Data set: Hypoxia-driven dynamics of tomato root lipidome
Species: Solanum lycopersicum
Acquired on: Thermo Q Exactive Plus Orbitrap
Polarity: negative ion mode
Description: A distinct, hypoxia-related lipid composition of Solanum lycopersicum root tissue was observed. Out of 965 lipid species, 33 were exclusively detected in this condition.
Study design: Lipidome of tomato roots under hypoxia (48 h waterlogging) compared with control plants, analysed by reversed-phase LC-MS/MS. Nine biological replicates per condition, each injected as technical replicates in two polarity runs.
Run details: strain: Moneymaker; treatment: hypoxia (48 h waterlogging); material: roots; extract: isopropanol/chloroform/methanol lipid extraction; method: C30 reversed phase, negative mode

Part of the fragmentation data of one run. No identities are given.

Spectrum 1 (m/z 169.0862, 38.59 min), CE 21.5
57.6609(8.1)
60.3746(6.9)
70.8513(29.5)
70.8554(11.5)
93.2829(8.3)
125.0958(100.0)
169.0859(34.6)

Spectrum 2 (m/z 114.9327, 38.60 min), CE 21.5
63.0674(0.8)
68.9942(2.8)
97.9298(10.4)
99.9243(45.1)
114.9327(100.0)

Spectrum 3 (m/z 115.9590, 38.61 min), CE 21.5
99.9243(100.0)
115.9604(6.5)

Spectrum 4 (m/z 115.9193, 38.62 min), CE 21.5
71.0835(1.3)
99.9243(12.3)
115.9193(100.0)

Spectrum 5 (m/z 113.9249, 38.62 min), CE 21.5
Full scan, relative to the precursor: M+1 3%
68.9943(8.7)
69.9976(9.5)
97.9297(10.6)
103.9328(1.1)
113.9248(100.0)

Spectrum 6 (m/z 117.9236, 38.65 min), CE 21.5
99.9243(29.9)
100.9244(7.8)
101.9229(2.4)
117.9272(100.0)

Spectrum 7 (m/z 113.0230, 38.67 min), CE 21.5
68.9942(100.0)

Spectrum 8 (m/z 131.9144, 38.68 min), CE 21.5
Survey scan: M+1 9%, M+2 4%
70.0543(6.0)
70.0587(4.5)
99.9243(10.1)
100.9318(4.5)
115.9193(100.0)

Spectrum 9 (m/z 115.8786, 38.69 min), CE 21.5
69.6284(13.4)
69.6327(23.3)
99.9243(100.0)

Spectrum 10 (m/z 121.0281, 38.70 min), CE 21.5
50.1784(6.6)
69.3610(6.4)
71.2261(27.1)
71.2302(12.3)
85.1300(5.4)
85.1400(6.1)
88.6047(5.9)
102.2474(5.6)
116.1468(5.8)
116.7962(5.8)
121.0281(100.0)

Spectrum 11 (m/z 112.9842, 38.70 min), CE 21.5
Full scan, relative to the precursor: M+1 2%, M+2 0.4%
68.9942(100.0)
70.3323(1.6)
112.9842(10.4)

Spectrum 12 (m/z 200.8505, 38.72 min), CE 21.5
99.9243(100.0)

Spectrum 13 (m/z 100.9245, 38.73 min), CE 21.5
99.9243(34.9)
100.8990(0.8)
100.9246(36.4)
100.9321(100.0)

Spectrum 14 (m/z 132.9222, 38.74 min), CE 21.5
100.9321(7.6)
115.9193(100.0)
116.9194(4.3)
132.9221(20.6)

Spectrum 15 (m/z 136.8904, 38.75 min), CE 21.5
70.9427(15.9)
77.0408(2.7)
93.0325(4.0)
136.8904(100.0)

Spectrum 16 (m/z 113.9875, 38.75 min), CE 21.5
64.9501(8.8)
68.9942(100.0)
69.9976(62.2)
97.9298(72.6)
113.9879(18.1)

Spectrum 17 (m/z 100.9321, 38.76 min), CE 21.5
99.9243(34.0)
100.8975(0.6)
100.9245(36.9)
100.9321(100.0)
100.9636(0.6)

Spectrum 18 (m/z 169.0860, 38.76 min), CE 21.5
54.6213(7.2)
55.7892(7.8)
56.5831(8.3)
61.6451(6.6)
63.4176(6.7)
69.6129(88.4)
69.6171(26.8)
72.3097(7.2)
120.5787(7.3)
125.0960(100.0)
169.0859(21.9)

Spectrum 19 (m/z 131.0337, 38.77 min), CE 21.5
70.0362(4.9)
85.0640(6.9)
87.0435(12.5)
98.9376(7.0)
99.9241(41.1)
105.0413(5.4)
113.9248(100.0)
131.0326(7.1)

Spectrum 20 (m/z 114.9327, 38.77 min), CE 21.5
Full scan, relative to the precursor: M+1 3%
68.9941(4.2)
97.9300(8.3)
99.9243(52.9)
114.9326(100.0)

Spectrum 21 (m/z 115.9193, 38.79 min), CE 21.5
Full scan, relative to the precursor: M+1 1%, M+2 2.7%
70.9013(0.6)
70.9055(1.1)
99.9243(11.0)
115.9193(100.0)

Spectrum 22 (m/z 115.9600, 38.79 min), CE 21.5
99.9243(100.0)

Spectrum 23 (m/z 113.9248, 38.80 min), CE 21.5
68.9942(11.4)
69.9975(10.8)
97.9297(8.9)
102.0214(1.4)
113.9248(100.0)

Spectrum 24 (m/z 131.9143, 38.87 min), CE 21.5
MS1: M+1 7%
99.9243(11.3)
100.9320(7.0)
115.8774(1.1)
115.9193(100.0)

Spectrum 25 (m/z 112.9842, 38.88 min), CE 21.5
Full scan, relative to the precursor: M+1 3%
68.9942(100.0)
112.9842(9.9)

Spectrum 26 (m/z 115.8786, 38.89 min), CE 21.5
69.4793(40.9)
99.9243(100.0)
115.8798(5.8)

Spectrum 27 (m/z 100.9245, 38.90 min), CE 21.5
99.9243(33.0)
100.8993(0.5)
100.9245(34.9)
100.9321(100.0)

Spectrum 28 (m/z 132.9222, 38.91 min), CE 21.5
70.0496(5.9)
100.9321(7.5)
115.9193(100.0)
116.9194(4.8)
116.9269(1.2)
132.9221(18.2)

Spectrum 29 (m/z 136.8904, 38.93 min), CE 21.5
70.9438(13.1)
82.9856(2.1)
93.0332(3.6)
93.0440(4.4)
111.8980(2.1)
136.8905(100.0)

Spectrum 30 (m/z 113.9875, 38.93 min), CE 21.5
62.0931(9.0)
68.9942(100.0)
69.9976(82.5)
97.9299(83.9)
113.9876(18.5)

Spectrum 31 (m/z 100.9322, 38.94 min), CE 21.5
50.0598(0.5)
100.9322(100.0)

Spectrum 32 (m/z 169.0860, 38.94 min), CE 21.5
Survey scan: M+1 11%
75.9606(5.9)
103.9730(6.8)
125.0593(9.9)
125.0958(100.0)
169.0862(36.9)

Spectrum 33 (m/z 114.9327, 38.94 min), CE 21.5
68.9940(5.3)
70.9214(8.9)
97.9298(8.6)
99.9243(60.6)
114.9327(100.0)

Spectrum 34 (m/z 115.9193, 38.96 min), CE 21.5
70.2957(3.7)
99.9243(11.2)
115.9193(100.0)

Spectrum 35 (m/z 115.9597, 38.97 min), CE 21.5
99.9243(100.0)
115.9606(7.0)

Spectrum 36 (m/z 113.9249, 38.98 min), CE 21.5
68.9942(11.8)
69.9976(12.3)
97.9297(13.7)
113.9248(100.0)

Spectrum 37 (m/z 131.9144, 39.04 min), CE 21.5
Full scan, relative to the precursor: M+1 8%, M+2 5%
65.9727(1.0)
87.9758(1.1)
99.9242(7.6)
100.9322(5.3)
115.9193(100.0)

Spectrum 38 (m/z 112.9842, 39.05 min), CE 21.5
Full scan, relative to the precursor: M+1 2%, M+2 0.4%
68.9942(100.0)
70.9605(1.4)
112.9842(9.4)

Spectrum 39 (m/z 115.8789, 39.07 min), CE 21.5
99.9243(100.0)
115.8803(7.5)

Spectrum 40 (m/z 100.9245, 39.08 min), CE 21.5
83.9293(1.5)
100.9246(100.0)

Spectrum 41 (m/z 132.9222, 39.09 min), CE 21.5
100.9320(6.9)
115.9193(100.0)
116.9195(4.0)
132.9221(19.0)

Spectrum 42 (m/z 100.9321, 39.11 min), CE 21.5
99.9243(35.6)
100.8952(0.8)
100.9245(36.2)
100.9321(100.0)
100.9651(0.6)

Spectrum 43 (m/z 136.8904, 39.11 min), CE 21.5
50.9814(2.3)
52.0186(2.3)
70.9422(15.4)
72.0850(2.3)
77.9876(2.4)
93.0334(5.8)
93.0441(5.4)
136.8905(100.0)

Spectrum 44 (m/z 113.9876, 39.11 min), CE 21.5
57.9557(9.2)
59.8962(10.1)
68.9943(100.0)
69.9573(8.8)
69.9976(98.1)
97.9299(66.6)
113.9871(18.3)

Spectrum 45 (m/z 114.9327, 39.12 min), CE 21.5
52.9524(1.7)
68.9941(4.8)
97.9298(9.2)
99.9243(66.0)
114.9327(100.0)

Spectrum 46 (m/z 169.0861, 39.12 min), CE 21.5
51.9069(7.3)
61.3473(7.0)
71.2281(26.2)
71.2323(23.4)
74.1326(6.2)
90.7161(7.4)
103.1500(8.5)
125.0959(100.0)
134.5119(7.8)
169.0857(29.2)

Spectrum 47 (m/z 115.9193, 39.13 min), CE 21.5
70.2280(3.6)
99.9243(10.7)
115.9193(100.0)

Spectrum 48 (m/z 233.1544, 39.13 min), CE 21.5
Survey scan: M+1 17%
61.1146(1.5)
68.5379(1.7)
70.4675(14.5)
94.7108(2.0)
97.3860(1.7)
103.6438(1.8)
128.2748(1.7)
131.5282(1.6)
140.9712(1.8)
230.1620(1.8)
233.1544(100.0)

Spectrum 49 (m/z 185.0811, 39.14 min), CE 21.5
97.9301(11.6)
98.9375(8.3)
99.9240(16.2)
113.9249(17.2)
115.9193(12.7)
117.0792(6.9)
125.0959(100.0)
142.8971(19.5)
143.8975(28.3)
158.8920(24.5)
159.8927(62.5)
178.0764(10.8)

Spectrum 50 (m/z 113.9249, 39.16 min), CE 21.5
68.9942(14.1)
69.9977(10.6)
97.9297(13.2)
113.9249(100.0)

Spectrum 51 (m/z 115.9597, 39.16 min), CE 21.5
99.9243(100.0)
115.9602(6.7)
